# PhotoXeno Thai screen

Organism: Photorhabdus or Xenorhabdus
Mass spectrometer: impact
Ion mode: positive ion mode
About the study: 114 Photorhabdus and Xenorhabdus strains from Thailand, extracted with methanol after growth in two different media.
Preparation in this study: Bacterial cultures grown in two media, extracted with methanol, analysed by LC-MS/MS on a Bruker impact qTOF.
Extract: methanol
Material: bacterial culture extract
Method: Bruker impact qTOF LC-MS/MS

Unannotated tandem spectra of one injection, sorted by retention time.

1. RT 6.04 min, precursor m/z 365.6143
100.111   100
362.794   39
363.296   24
156.102   23
128.106   17
354.275   12
227.175   12
142.086   12
258.229   11
199.180   10
340.260   9
114.091   7
241.192   7
101.114   6
363.797   4
141.113   4
213.196   4
244.213   4

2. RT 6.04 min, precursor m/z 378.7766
118.068   100
100.111   64
190.086   59
129.102   51
128.106   50
144.080   44
156.101   37
378.781   32
231.152   21
258.229   20
371.313   18
142.086   15
217.137   14
372.231   13
372.959   13
257.197   12
373.290   11
114.091   10

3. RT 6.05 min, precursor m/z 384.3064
276.710   100
326.244   85
220.168   82
340.260   79
129.102   66
100.111   59
216.207   45
142.086   42
104.052   34
277.212   33
196.133   27
227.176   26
114.091   24
213.159   23
340.761   23
283.718   21
378.944   20
257.197   19

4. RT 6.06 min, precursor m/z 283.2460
220.088   100
129.102   42
205.101   21
235.112   20
221.092   18
192.093   17
95.084   12
257.198   11
203.085   11
104.052   10
263.107   7
109.101   6
206.104   5
236.116   4
130.104   3

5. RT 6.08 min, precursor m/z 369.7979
100.111   100
128.106   76
156.101   66
258.229   29
354.275   20
199.180   18
369.802   17
241.193   13
227.175   11
368.291   8
141.113   7
101.114   6
283.202   6
129.109   6
157.105   5
114.091   5
256.718   4
355.278   4

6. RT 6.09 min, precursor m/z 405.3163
142.086   100
100.111   95
114.090   60
326.244   52
340.259   45
156.101   42
213.160   42
185.165   37
128.106   32
405.320   23
244.213   17
299.244   16
227.176   15
371.313   14
357.297   13
269.186   12
255.170   11
354.275   11

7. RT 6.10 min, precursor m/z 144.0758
103.053   100
115.053   29
144.080   25
117.057   16
105.044   7
142.064   7
95.048   5
127.052   4
116.059   4
118.063   4
102.046   3

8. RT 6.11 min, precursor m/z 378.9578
378.962   100
118.068   42
100.111   35
129.102   33
371.313   21
156.102   18
142.086   16
128.107   15
372.959   14
231.152   13
104.052   11
373.292   11
259.148   8
374.273   8
257.198   8
372.232   7
376.780   7
258.229   6

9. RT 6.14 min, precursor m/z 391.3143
100.111   100
290.725   75
347.268   62
227.175   50
340.259   41
202.191   39
120.080   36
233.165   29
347.769   27
234.183   27
142.086   27
326.244   26
291.227   24
283.718   21
354.274   20
210.149   19
114.090   15
156.101   15

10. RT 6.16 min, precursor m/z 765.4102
133.085   100
567.940   47
765.415   45
177.113   45
369.802   38
568.442   34
585.924   16
370.304   15
586.422   15
378.963   14
401.112   13
221.139   12
568.944   12
405.324   10
175.097   9
585.412   9
407.132   9
131.070   8

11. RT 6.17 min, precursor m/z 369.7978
100.111   100
128.106   42
156.101   37
258.229   18
354.275   15
369.802   13
199.180   12
227.175   10
101.114   6
241.194   5
141.113   4
368.291   4
283.202   3
129.110   3
157.105   3

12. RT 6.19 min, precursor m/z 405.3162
142.086   100
326.244   66
114.090   65
213.160   42
156.101   40
100.111   36
185.165   35
128.106   31
340.260   29
357.297   26
405.320   22
244.213   18
255.170   14
227.176   14
299.244   13
327.246   13
354.275   10
199.180   10

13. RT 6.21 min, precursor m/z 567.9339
567.939   100
133.085   15
129.102   10
378.962   10
177.112   8
385.291   6
379.296   5
559.430   3
257.196   3
558.935   2
385.793   2
221.138   2
559.928   2
338.306   2
113.058   1
131.070   1
386.292   1
372.959   1

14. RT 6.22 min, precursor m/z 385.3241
118.068   100
128.106   87
100.111   79
156.101   37
258.229   22
129.103   19
385.328   16
231.153   14
101.113   6
119.071   6
241.199   5
120.063   5
141.112   5
104.052   5
157.105   4
224.164   3
257.198   3
114.092   3

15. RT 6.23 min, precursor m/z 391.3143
100.111   100
340.259   57
347.268   53
283.718   51
227.175   42
290.726   41
234.183   35
142.086   32
210.149   26
202.191   25
347.770   24
326.244   23
216.207   22
220.168   22
156.102   19
114.090   17
284.219   17
291.228   15

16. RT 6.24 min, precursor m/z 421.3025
142.086   100
118.068   91
100.111   65
114.090   55
358.216   46
421.306   41
217.137   39
156.101   36
372.232   29
245.132   25
128.107   24
154.086   23
244.214   17
185.165   14
357.298   14
213.160   14
133.085   13
371.313   13

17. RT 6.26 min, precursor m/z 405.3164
142.086   100
326.244   61
114.090   60
213.160   33
185.165   29
340.260   24
405.320   18
371.313   15
227.176   14
100.111   12
255.170   11
299.244   11
258.229   11
327.247   11
156.102   10
199.181   8
143.089   7
128.106   7

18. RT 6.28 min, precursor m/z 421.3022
118.068   100
142.086   88
358.216   52
114.090   51
217.137   45
421.306   36
100.111   33
156.101   32
154.086   30
245.132   27
128.106   21
357.297   20
372.232   15
213.160   14
129.102   12
244.214   12
255.171   11
185.165   11

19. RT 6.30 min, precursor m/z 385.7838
100.111   100
118.068   95
156.102   52
128.106   49
231.153   32
385.788   30
129.102   25
258.228   24
283.718   14
259.148   13
227.176   12
347.266   10
383.293   10
101.114   8
104.052   8
326.244   7
216.207   7
241.195   6

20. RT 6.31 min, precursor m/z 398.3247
100.111   100
354.275   67
297.733   37
234.183   32
227.175   26
340.260   25
290.726   23
202.191   20
354.777   19
210.149   16
156.101   15
142.085   15
298.234   13
216.207   13
128.106   11
241.191   10
355.279   9
129.102   8

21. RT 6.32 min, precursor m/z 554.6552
412.328   100
412.830   63
133.085   62
376.811   26
177.111   26
267.134   22
340.259   21
413.332   20
326.244   16
484.394   15
100.111   15
428.835   13
377.310   13
554.661   10
306.253   8
227.176   7
498.414   7
291.134   7

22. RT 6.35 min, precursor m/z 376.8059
100.111   100
128.106   23
156.101   21
376.810   10
368.291   9
258.229   9
241.192   8
213.196   6
101.114   6

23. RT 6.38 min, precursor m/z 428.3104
100.111   100
118.068   63
156.101   45
142.086   37
128.106   34
428.314   28
372.231   24
114.090   23
217.137   16
129.102   16
227.175   14
340.260   14
371.313   12
185.165   12
213.160   11
244.214   10
245.132   10
354.275   10

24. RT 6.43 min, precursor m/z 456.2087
114.090   100
142.086   96
326.244   26
185.165   21
213.160   19
255.170   17
100.111   15
340.259   13
129.102   10
196.133   10
143.089   7
227.175   7
148.075   6
120.080   6
156.101   6
115.093   5
128.106   5
357.298   5

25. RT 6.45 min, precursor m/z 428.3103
118.068   100
100.111   80
142.086   60
156.101   54
428.314   44
128.106   44
114.090   38
217.137   37
372.232   37
358.216   30
245.132   23
231.153   18
371.313   14
244.213   14
259.148   12
340.259   12
227.176   11
129.102   11

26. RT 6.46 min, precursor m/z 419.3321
100.111   100
156.101   39
128.106   32
340.259   21
354.275   13
419.336   11
142.086   10
227.176   10
371.313   9
185.165   9
213.160   8
114.090   7
244.213   7
199.180   7
101.114   6
269.186   6
341.263   4
157.105   3

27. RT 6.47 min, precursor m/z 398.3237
100.111   100
354.275   76
290.726   75
216.207   39
227.175   39
340.259   35
234.184   32
291.227   25
142.086   22
354.777   21
129.102   16
210.149   15
156.102   14
114.091   12
326.244   11
128.107   11
355.278   9
199.180   8

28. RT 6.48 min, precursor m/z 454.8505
326.244   100
142.086   73
213.160   37
114.091   30
185.165   27
340.259   25
327.247   21
100.111   19
255.170   14
227.175   10
156.101   10
348.778   9
454.853   9
196.132   7
439.328   7
453.341   7
143.089   6
128.106   6

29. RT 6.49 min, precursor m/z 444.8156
326.244   100
213.160   33
100.111   29
129.101   24
142.086   20
327.247   20
340.260   20
185.164   17
235.181   16
444.818   15
118.067   15
156.101   14
114.090   11
128.106   11
397.304   10
147.113   10
283.718   9
104.052   8

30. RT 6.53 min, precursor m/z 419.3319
100.111   100
156.101   38
354.275   29
128.106   29
340.259   22
142.086   21
419.336   15
227.176   13
114.090   13
199.180   12
371.313   10
269.186   8
213.160   7
101.114   6
185.165   6
244.213   6
355.278   6
306.252   5
